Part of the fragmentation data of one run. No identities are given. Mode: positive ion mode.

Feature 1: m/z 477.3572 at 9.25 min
305.135   1%; 306.134   1%; 361.195   1%; 475.312   1%; 475.358   1%; 477.358   100%

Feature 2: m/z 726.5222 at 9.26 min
117.091   47%; 337.107   100%; 389.254   48%; 447.294   54%; 505.336   43%; 563.378   36%; 621.421   40%; 679.462   37%; 724.471   69%; 724.971   53%

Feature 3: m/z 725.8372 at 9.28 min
117.090   5%; 175.134   4%; 337.106   8%; 389.255   6%; 447.294   7%; 505.336   5%; 621.422   4%; 679.460   5%; 723.392   11%; 725.837   100%

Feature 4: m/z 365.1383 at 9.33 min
90.977   14%; 105.033   8%; 158.964   9%; 184.886   3%; 226.953   4%; 243.100   5%; 300.890   3%; 365.139   100%

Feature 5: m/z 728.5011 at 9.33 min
725.502   80%; 725.837   96%; 726.170   71%; 726.502   38%; 726.840   12%; 726.987   4%; 728.500   100%

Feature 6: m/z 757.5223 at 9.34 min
445.237   1%; 563.378   1%; 727.497   1%; 727.997   1%; 728.505   1%; 753.990   2%; 754.508   6%; 755.514   5%; 755.564   3%; 757.524   100%

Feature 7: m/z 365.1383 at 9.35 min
90.976   16%; 105.034   5%; 158.964   13%; 163.082   2%; 184.889   4%; 226.953   3%; 243.101   4%; 365.138   100%

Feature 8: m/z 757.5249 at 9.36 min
175.133   1%; 389.250   1%; 447.296   1%; 505.334   1%; 621.421   1%; 679.460   1%; 753.994   1%; 754.506   2%; 755.521   1%; 757.524   100%

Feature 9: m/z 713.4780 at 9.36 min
115.077   1%; 623.474   2%; 690.479   3%; 690.977   2%; 709.968   2%; 710.473   3%; 711.467   2%; 711.528   3%; 711.971   1%; 713.479   100%

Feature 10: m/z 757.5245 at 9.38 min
117.092   1%; 175.132   1%; 389.253   1%; 447.295   1%; 505.334   1%; 563.378   1%; 621.420   1%; 754.508   1%; 755.565   1%; 757.524   100%

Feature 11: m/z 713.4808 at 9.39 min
117.093   1%; 399.215   2%; 505.345   1%; 690.481   3%; 690.979   2%; 691.480   1%; 709.966   3%; 710.471   3%; 711.531   4%; 713.479   100%

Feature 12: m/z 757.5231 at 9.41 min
175.133   1%; 389.253   1%; 447.294   1%; 505.336   1%; 563.379   1%; 621.422   1%; 757.524   100%

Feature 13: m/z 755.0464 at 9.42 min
117.091   82%; 175.133   60%; 389.253   88%; 447.297   90%; 505.336   85%; 563.378   100%; 621.421   76%; 679.466   67%; 737.507   53%; 753.501   54%

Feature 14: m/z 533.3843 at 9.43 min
226.951   1%; 249.111   3%; 363.181   1%; 512.682   1%; 513.009   1%; 513.338   1%; 530.364   1%; 531.388   16%; 533.384   100%

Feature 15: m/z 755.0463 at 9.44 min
117.092   69%; 175.134   65%; 186.125   69%; 389.253   76%; 447.295   100%; 505.337   77%; 563.378   76%; 621.422   76%; 679.464   76%; 753.492   56%

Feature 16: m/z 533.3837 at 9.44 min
158.966   1%; 249.114   1%; 251.128   1%; 530.876   1%; 531.292   1%; 531.388   12%; 533.384   100%

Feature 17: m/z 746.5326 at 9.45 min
117.092   28%; 175.134   21%; 447.297   25%; 505.336   33%; 725.503   80%; 725.838   100%; 726.173   65%; 726.508   30%; 743.489   28%; 744.511   21%

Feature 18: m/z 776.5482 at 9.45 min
115.075   53%; 117.092   83%; 175.134   84%; 186.124   58%; 389.253   82%; 447.295   100%; 505.337   73%; 563.377   52%; 621.424   49%; 679.463   46%

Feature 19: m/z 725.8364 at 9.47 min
389.253   1%; 409.270   1%; 438.291   1%; 438.792   1%; 447.302   1%; 496.331   1%; 525.355   1%; 722.497   2%; 723.504   2%; 725.837   100%

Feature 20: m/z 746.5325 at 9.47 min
117.092   21%; 389.254   17%; 447.297   23%; 725.502   100%; 725.838   94%; 726.173   70%; 726.504   26%; 743.003   57%; 743.500   52%; 744.509   22%

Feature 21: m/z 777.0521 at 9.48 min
115.076   59%; 117.092   97%; 157.105   56%; 175.135   74%; 186.125   63%; 389.254   100%; 447.296   91%; 505.337   95%; 563.379   73%; 621.420   56%

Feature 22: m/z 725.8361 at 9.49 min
389.251   1%; 409.269   2%; 438.290   2%; 447.294   1%; 467.310   2%; 496.337   2%; 679.463   1%; 722.498   3%; 723.498   1%; 725.837   100%

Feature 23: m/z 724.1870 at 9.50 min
409.269   18%; 438.292   11%; 467.313   17%; 496.333   11%; 679.464   11%; 720.489   67%; 720.988   93%; 721.490   100%; 721.995   23%; 722.497   28%

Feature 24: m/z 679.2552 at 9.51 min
337.107   54%; 338.110   9%; 365.138   100%; 366.143   23%; 677.467   15%

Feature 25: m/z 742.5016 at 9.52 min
389.249   2%; 505.341   2%; 563.381   2%; 725.501   6%; 725.839   3%; 738.511   2%; 739.570   6%; 740.509   2%; 740.576   3%; 742.500   100%

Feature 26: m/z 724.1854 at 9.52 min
409.269   17%; 438.293   17%; 467.313   20%; 496.335   18%; 505.336   16%; 679.464   14%; 720.489   56%; 720.986   100%; 721.493   69%; 722.491   15%

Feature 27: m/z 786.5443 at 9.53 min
756.516   3%; 757.019   2%; 757.524   4%; 758.027   2%; 783.542   3%; 783.600   3%; 783.878   3%; 784.216   3%; 784.601   2%; 786.545   100%

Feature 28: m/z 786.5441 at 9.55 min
337.107   1%; 756.515   1%; 757.524   1%; 783.539   2%; 783.603   2%; 783.878   2%; 784.215   1%; 784.553   1%; 784.604   1%; 786.544   100%

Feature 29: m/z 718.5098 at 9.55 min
409.270   63%; 438.290   83%; 467.313   61%; 467.810   62%; 496.334   80%; 525.354   54%; 554.371   51%; 715.531   100%; 716.479   57%; 718.499   57%

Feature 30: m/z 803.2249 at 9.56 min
117.092   6%; 186.126   4%; 389.250   5%; 447.292   6%; 505.336   5%; 563.376   3%; 621.417   4%; 801.536   4%; 801.584   4%; 803.227   100%

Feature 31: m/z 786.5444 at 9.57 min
365.136   1%; 389.252   1%; 447.297   1%; 505.336   1%; 563.374   1%; 679.463   1%; 783.544   1%; 783.599   1%; 783.880   1%; 786.545   100%

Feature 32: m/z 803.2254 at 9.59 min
117.091   9%; 175.134   6%; 186.126   7%; 389.254   6%; 447.294   8%; 505.336   7%; 563.379   6%; 621.426   5%; 737.506   5%; 803.227   100%

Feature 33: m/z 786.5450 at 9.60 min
117.091   1%; 389.253   1%; 447.298   1%; 505.339   1%; 563.378   1%; 621.424   1%; 679.464   1%; 786.545   100%

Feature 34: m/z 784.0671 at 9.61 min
117.092   61%; 175.133   46%; 186.125   50%; 389.254   77%; 447.295   100%; 505.340   79%; 563.380   77%; 621.422   87%; 679.465   48%; 737.505   60%

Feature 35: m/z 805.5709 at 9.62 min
117.092   10%; 175.134   9%; 389.254   12%; 447.295   14%; 505.337   11%; 563.379   8%; 802.893   74%; 803.227   100%; 803.563   77%; 803.897   39%

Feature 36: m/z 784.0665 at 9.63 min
117.091   94%; 157.105   53%; 175.135   60%; 186.125   54%; 389.253   94%; 447.296   100%; 505.336   94%; 563.378   91%; 621.420   83%; 679.463   76%

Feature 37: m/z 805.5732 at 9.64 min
117.092   11%; 175.135   11%; 389.253   13%; 447.295   16%; 505.337   12%; 563.380   12%; 802.891   78%; 803.227   100%; 803.562   81%; 803.896   43%

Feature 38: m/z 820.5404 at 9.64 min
785.534   11%; 786.037   8%; 786.544   100%; 787.047   94%; 787.549   46%; 788.051   18%; 788.553   5%; 802.896   3%

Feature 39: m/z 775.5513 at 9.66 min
389.253   23%; 447.293   24%; 505.338   26%; 563.376   21%; 621.419   21%; 771.521   29%; 772.021   100%; 772.526   71%; 773.028   49%; 773.527   23%

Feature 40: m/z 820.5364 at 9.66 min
785.537   14%; 786.038   9%; 786.546   100%; 787.046   86%; 787.548   45%; 788.050   19%; 788.552   5%

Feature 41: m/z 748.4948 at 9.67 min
678.602   18%; 725.502   85%; 725.836   100%; 726.170   85%; 726.503   38%; 726.841   23%; 744.847   23%; 745.187   23%; 745.519   22%; 745.851   8%

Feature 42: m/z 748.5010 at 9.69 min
678.600   11%; 725.502   87%; 725.837   100%; 726.173   73%; 726.503   43%; 726.842   12%; 744.851   24%; 745.181   28%; 745.517   25%; 748.506   12%

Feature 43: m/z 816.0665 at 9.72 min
785.540   11%; 786.034   6%; 786.546   23%; 787.048   19%; 787.549   7%; 813.464   4%; 813.596   3%; 813.965   5%; 814.566   5%; 816.068   100%

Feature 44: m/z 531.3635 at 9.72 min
90.977   39%; 120.989   53%; 135.003   36%; 158.967   36%; 529.375   100%; 529.441   35%

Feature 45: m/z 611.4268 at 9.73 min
226.951   6%; 337.106   6%; 607.913   8%; 608.164   12%; 608.420   29%; 608.665   6%; 608.919   6%; 609.429   7%; 609.462   7%; 611.430   100%

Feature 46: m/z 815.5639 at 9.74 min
175.134   1%; 389.256   1%; 563.377   1%; 786.039   1%; 786.544   4%; 787.050   3%; 813.460   2%; 813.579   1%; 813.959   2%; 815.566   100%

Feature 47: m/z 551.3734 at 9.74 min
211.135   4%; 218.919   5%; 265.144   8%; 266.147   4%; 415.324   4%; 548.407   21%; 549.415   16%; 551.375   100%

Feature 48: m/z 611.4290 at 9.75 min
226.953   6%; 267.155   4%; 607.917   7%; 608.161   13%; 608.415   27%; 608.673   13%; 608.919   8%; 609.430   10%; 609.472   13%; 611.427   100%

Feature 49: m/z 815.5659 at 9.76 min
117.092   1%; 389.252   1%; 447.299   1%; 505.337   1%; 563.378   1%; 621.418   1%; 679.460   1%; 786.543   1%; 813.959   1%; 815.565   100%

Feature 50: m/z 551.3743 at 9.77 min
226.949   1%; 240.922   2%; 298.877   1%; 415.318   2%; 548.402   3%; 549.418   4%; 551.375   100%

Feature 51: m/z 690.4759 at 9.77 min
158.966   3%; 216.924   2%; 226.952   6%; 619.435   2%; 687.470   5%; 687.537   7%; 688.468   3%; 688.541   3%; 690.476   100%

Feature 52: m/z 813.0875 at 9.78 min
117.091   83%; 175.134   61%; 389.252   80%; 447.296   95%; 505.334   100%; 563.378   82%; 621.420   79%; 679.464   61%; 737.502   74%; 795.545   65%

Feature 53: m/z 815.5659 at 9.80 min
117.092   1%; 175.134   1%; 337.106   1%; 389.255   1%; 447.295   1%; 505.336   1%; 563.380   1%; 621.421   1%; 679.462   1%; 815.565   100%

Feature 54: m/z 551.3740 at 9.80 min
331.205   1%; 415.322   1%; 438.793   1%; 447.302   1%; 448.304   1%; 546.478   1%; 548.376   1%; 549.417   2%; 549.868   1%; 551.374   100%

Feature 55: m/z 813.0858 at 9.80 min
175.134   64%; 186.125   61%; 337.106   73%; 389.252   69%; 447.295   100%; 505.336   69%; 563.380   83%; 621.423   88%; 679.460   81%; 737.504   64%

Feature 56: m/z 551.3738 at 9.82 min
389.252   1%; 548.368   1%; 549.361   1%; 549.416   1%; 551.374   100%

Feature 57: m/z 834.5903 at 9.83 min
117.091   100%; 157.105   79%; 175.133   98%; 186.125   100%; 389.252   96%; 447.296   100%; 505.339   94%; 563.380   88%; 621.422   77%; 737.507   58%

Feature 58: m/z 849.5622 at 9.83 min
814.558   10%; 815.059   8%; 815.565   100%; 816.067   91%; 816.570   52%; 817.070   18%; 817.574   5%

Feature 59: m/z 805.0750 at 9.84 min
389.254   3%; 447.296   3%; 801.545   5%; 802.892   73%; 803.227   100%; 803.561   69%

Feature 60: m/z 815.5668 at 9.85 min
389.254   1%; 447.296   1%; 505.337   1%; 563.379   1%; 621.422   1%; 815.566   100%

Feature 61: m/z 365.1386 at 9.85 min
90.976   21%; 105.032   2%; 158.966   19%; 184.890   3%; 226.954   7%; 243.101   4%; 365.139   100%

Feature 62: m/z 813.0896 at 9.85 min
117.092   68%; 175.134   63%; 186.126   64%; 389.253   94%; 447.296   91%; 505.337   98%; 563.379   93%; 621.421   100%; 679.463   97%; 737.505   71%

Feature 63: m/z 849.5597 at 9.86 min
337.108   8%; 814.557   13%; 815.059   10%; 815.566   100%; 816.068   91%; 816.570   51%; 817.070   18%; 817.571   5%

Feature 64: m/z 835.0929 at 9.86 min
117.091   69%; 175.134   69%; 186.125   60%; 389.255   79%; 447.295   100%; 505.338   72%; 563.377   63%; 621.422   64%; 679.466   55%; 737.508   53%

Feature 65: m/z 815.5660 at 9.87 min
447.296   1%; 505.336   1%; 563.380   1%; 621.420   1%; 815.566   100%

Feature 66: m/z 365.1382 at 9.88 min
90.977   25%; 105.033   3%; 158.967   15%; 163.075   2%; 184.889   2%; 226.950   4%; 243.099   5%; 300.892   2%; 365.138   100%

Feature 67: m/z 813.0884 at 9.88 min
117.091   72%; 175.134   56%; 186.126   52%; 389.252   77%; 447.296   100%; 505.338   96%; 563.381   87%; 621.421   87%; 679.466   74%; 737.506   55%

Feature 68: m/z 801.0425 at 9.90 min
117.092   3%; 226.953   2%; 389.251   3%; 409.269   3%; 447.296   3%; 679.461   3%; 795.545   3%; 797.551   2%; 799.537   7%; 801.044   100%

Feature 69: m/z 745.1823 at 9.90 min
678.604   5%; 725.505   40%; 725.838   43%; 726.172   28%; 726.503   13%; 741.584   13%; 742.522   5%; 742.591   13%; 743.507   4%; 745.184   100%

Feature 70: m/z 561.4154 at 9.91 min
129.988   1%; 158.966   2%; 218.924   2%; 226.951   2%; 240.920   2%; 308.907   2%; 310.312   2%; 559.405   5%; 559.522   3%; 561.416   100%

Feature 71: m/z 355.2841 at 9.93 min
80.948   10%; 90.978   11%; 158.963   4%; 353.261   5%; 355.284   100%

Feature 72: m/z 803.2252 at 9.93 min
800.034   3%; 800.542   86%; 801.043   77%; 801.546   42%; 803.226   100%

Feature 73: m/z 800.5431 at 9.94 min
438.290   2%; 447.298   3%; 467.312   2%; 496.333   2%; 505.341   2%; 525.356   2%; 777.536   2%; 796.547   2%; 797.558   2%; 800.542   100%

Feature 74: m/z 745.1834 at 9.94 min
262.254   9%; 678.597   3%; 725.500   23%; 725.837   31%; 726.172   15%; 726.502   6%; 741.591   8%; 742.591   6%; 743.512   4%; 745.184   100%

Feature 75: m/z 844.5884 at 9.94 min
117.090   1%; 186.125   1%; 563.378   1%; 803.221   1%; 814.556   1%; 815.049   1%; 815.562   5%; 816.065   3%; 816.571   1%; 844.587   100%

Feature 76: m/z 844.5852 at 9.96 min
117.090   1%; 175.134   1%; 447.295   1%; 505.334   1%; 621.420   1%; 679.463   1%; 737.494   1%; 815.566   2%; 816.068   2%; 844.586   100%

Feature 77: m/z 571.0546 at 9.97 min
90.977   1%; 158.965   1%; 226.952   1%; 389.248   1%; 390.857   1%; 568.385   1%; 569.351   1%; 569.409   1%; 569.482   1%; 571.056   100%

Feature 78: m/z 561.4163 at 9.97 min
90.976   2%; 158.965   3%; 218.919   2%; 226.949   2%; 240.920   2%; 275.125   3%; 276.129   2%; 559.403   6%; 559.529   3%; 561.414   100%

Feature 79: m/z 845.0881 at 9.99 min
117.091   1%; 389.253   1%; 447.296   1%; 505.336   1%; 563.379   1%; 621.419   1%; 679.460   1%; 843.578   10%; 845.088   100%

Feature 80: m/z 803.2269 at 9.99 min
409.271   2%; 467.313   1%; 496.333   1%; 505.337   1%; 525.356   1%; 799.540   1%; 800.540   17%; 801.043   13%; 801.547   9%; 803.225   100%

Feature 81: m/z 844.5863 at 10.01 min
117.091   1%; 389.252   1%; 447.295   1%; 505.335   1%; 563.378   1%; 621.420   1%; 679.461   1%; 737.502   1%; 844.587   100%

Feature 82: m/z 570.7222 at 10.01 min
447.292   1%; 570.721   100%

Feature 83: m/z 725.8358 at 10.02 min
262.250   1%; 365.134   1%; 409.273   1%; 409.777   1%; 438.287   2%; 467.311   1%; 496.832   1%; 525.360   1%; 723.537   1%; 725.837   100%

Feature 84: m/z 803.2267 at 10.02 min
409.270   1%; 438.288   1%; 447.295   1%; 467.312   2%; 525.360   1%; 583.388   1%; 800.539   5%; 801.045   5%; 801.548   5%; 803.227   100%

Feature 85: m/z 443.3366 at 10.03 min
179.071   6%; 259.036   3%; 315.098   3%; 389.169   6%; 441.255   3%; 441.320   7%; 443.336   100%

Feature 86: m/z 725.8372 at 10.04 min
186.129   1%; 380.251   1%; 409.274   1%; 438.792   1%; 447.301   1%; 525.354   1%; 722.531   1%; 723.488   1%; 723.551   1%; 725.837   100%

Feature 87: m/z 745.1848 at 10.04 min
262.255   15%; 263.255   3%; 280.265   2%; 544.510   4%; 562.524   3%; 725.504   5%; 725.835   7%; 726.167   4%; 743.511   2%; 745.184   100%

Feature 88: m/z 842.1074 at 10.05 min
117.091   65%; 186.126   52%; 389.252   65%; 447.294   87%; 505.336   92%; 563.379   100%; 621.421   93%; 679.463   87%; 737.503   69%; 795.547   53%

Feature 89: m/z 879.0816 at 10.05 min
843.580   10%; 844.080   9%; 844.587   100%; 845.089   85%; 845.590   49%; 846.093   20%; 846.593   6%

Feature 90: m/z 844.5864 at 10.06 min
447.294   1%; 505.337   1%; 563.378   1%; 621.421   1%; 679.462   1%; 844.586   100%

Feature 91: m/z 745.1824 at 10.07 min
262.254   14%; 263.259   2%; 280.266   2%; 544.512   3%; 562.520   3%; 725.500   3%; 725.839   3%; 726.178   2%; 743.506   2%; 745.183   100%

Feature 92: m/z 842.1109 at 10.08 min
117.091   68%; 175.134   58%; 389.254   73%; 447.294   89%; 505.336   98%; 563.378   89%; 621.419   100%; 679.461   86%; 737.500   59%; 795.547   58%

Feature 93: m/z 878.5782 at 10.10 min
843.576   8%; 844.079   7%; 844.585   97%; 845.086   100%; 845.589   52%; 846.089   20%; 846.594   6%

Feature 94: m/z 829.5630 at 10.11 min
117.091   3%; 175.135   2%; 226.952   2%; 679.459   2%; 802.891   4%; 803.226   12%; 803.563   14%; 803.893   6%; 804.224   4%; 829.561   100%

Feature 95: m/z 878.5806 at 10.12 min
843.578   10%; 844.082   7%; 844.586   100%; 845.086   97%; 845.589   53%; 846.092   22%; 846.587   5%; 874.612   12%; 875.111   12%; 875.612   4%

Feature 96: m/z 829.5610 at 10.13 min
226.952   2%; 563.381   2%; 802.893   6%; 803.224   18%; 803.561   16%; 803.898   8%; 804.227   3%; 804.562   2%; 827.574   2%; 829.563   100%

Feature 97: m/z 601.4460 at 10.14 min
158.964   4%; 317.129   4%; 317.173   100%; 318.177   18%; 411.365   28%; 412.370   12%; 599.427   4%; 601.446   32%

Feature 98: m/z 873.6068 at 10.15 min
186.127   1%; 447.296   1%; 505.330   1%; 563.385   1%; 621.418   1%; 844.584   12%; 845.088   9%; 845.594   3%; 871.625   1%; 873.608   100%

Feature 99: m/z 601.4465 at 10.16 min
315.159   5%; 317.175   100%; 318.177   20%; 319.194   5%; 411.364   57%; 412.368   16%; 599.432   6%; 601.445   36%

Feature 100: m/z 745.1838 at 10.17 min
117.092   1%; 409.269   1%; 438.288   1%; 447.296   1%; 467.316   1%; 496.331   1%; 525.353   2%; 737.500   1%; 743.564   1%; 745.183   100%

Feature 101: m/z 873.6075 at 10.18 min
117.091   1%; 389.254   1%; 447.293   1%; 505.339   1%; 563.379   1%; 621.422   1%; 679.466   1%; 844.586   2%; 845.085   1%; 873.607   100%

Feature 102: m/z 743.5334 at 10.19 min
380.249   63%; 438.290   94%; 438.792   90%; 447.296   50%; 467.308   100%; 496.337   56%; 496.838   49%; 505.336   48%; 525.354   65%; 741.577   53%

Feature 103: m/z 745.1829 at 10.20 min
438.293   1%; 438.795   1%; 467.309   1%; 496.334   1%; 496.833   1%; 554.375   1%; 737.504   1%; 743.502   1%; 743.564   1%; 745.183   100%

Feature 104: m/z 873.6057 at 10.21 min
117.091   1%; 186.125   1%; 389.253   1%; 447.297   1%; 505.336   1%; 563.376   1%; 621.418   1%; 871.601   1%; 872.087   1%; 873.606   100%

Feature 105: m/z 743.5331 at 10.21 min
117.091   59%; 409.268   70%; 438.288   81%; 467.307   100%; 496.332   63%; 525.352   90%; 554.375   92%; 583.390   61%; 679.466   71%; 737.507   69%

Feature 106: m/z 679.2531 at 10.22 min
226.952   3%; 337.107   50%; 338.108   11%; 365.138   100%; 366.141   25%; 367.142   4%; 676.477   3%; 677.451   3%; 677.497   6%

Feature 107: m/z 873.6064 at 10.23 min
447.294   1%; 505.336   1%; 563.378   1%; 621.419   1%; 679.461   1%; 737.503   1%; 795.544   1%; 873.606   100%

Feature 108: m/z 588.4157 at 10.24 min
175.134   33%; 331.212   39%; 389.252   77%; 409.271   34%; 438.291   31%; 447.295   100%; 467.306   33%; 505.331   42%; 563.380   46%; 585.439   33%

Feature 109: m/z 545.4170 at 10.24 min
158.965   11%; 216.925   12%; 226.956   8%; 233.114   100%; 234.119   13%; 235.132   16%; 337.106   11%; 545.416   53%

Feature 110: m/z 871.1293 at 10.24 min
117.091   53%; 175.133   49%; 389.252   63%; 447.292   90%; 505.335   81%; 563.376   83%; 621.421   100%; 679.460   90%; 737.506   87%; 795.545   69%

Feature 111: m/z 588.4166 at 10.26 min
117.091   31%; 313.201   29%; 380.250   27%; 389.252   100%; 409.263   25%; 438.294   47%; 447.290   55%; 505.338   56%; 561.356   28%; 563.380   31%

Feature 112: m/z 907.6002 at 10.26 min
872.599   9%; 873.099   9%; 873.607   100%; 874.109   97%; 874.610   55%; 875.113   22%; 875.612   6%

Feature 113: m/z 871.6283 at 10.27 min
117.091   77%; 175.134   58%; 389.253   67%; 447.296   100%; 505.337   88%; 563.377   95%; 621.420   98%; 679.463   95%; 737.503   97%; 795.545   72%

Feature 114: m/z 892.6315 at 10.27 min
117.091   95%; 157.105   60%; 175.133   85%; 186.125   72%; 389.253   69%; 447.294   100%; 505.337   80%; 563.379   79%; 679.461   74%; 737.502   72%

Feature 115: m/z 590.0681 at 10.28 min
447.293   1%; 590.068   100%

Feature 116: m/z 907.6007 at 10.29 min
872.601   8%; 873.099   6%; 873.605   100%; 874.108   98%; 874.611   53%; 875.111   22%; 875.614   6%

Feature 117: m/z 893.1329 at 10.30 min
117.091   100%; 175.134   83%; 186.126   65%; 389.252   81%; 447.295   69%; 505.335   64%; 563.379   76%; 621.420   69%; 679.461   68%; 737.503   61%

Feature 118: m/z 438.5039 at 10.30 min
242.283   2%; 438.504   100%

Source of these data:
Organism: Homo sapiens
Mass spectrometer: impact
Sample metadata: method: C18 RP-UHPLC, positive mode, Bruker Maxis Impact
Dataset: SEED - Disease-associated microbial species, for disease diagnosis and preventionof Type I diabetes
